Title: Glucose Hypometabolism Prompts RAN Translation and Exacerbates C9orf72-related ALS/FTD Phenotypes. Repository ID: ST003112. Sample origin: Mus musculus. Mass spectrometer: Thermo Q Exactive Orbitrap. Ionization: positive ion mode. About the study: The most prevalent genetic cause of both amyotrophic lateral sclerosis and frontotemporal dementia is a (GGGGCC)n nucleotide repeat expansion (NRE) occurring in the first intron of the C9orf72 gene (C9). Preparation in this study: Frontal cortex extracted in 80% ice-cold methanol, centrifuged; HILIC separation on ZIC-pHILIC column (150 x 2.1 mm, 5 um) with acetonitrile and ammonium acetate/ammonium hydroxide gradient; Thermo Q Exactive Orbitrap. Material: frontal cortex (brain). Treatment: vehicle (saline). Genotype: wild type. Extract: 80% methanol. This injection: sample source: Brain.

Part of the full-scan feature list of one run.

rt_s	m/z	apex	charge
741	304.078	3.9e4	-
741	290.144	3.1e4	-
741	493.851	2.6e4	-
743	292.078	4.8e4	-
743	416.871	4.4e4	-
743	97.039	3.9e4	-
743	116.052	2.8e4	-
744	278.062	8.5e4	-
744	451.165	2.6e4	-
745	261.036	9.9e4	-
745	260.052	7.4e4	-
745	145.049	4.4e4	-
746	291.128	3.3e5	1
746	243.025	2.5e5	1
746	191.065	1.6e5	-
746	263.051	4.8e4	-
748	283.018	6.9e4	-
748	233.914	3.6e4	-
749	203.149	3.6e5	1
749	146.026	1.4e5	-
749	460.822	4.2e4	-
749	276.107	3.4e4	-
749	477.911	3.1e4	-
750	562.153	1.9e5	1
750	185.128	4.8e4	-
750	286.067	4.7e4	-
750	212.103	3.4e4	-
753	369.248	8.8e4	1
753	358.874	7.5e4	-
753	484.115	5.6e4	-
754	158.921	2.6e4	-
755	243.073	2.3e5	1
757	404.093	3.5e4	-
757	300.190	3.3e4	-
758	375.222	4.9e4	-
758	240.924	4.7e4	-
758	165.008	3.7e4	-
758	432.366	3.5e4	-
758	163.126	2.9e4	-
758	444.269	2.6e4	-
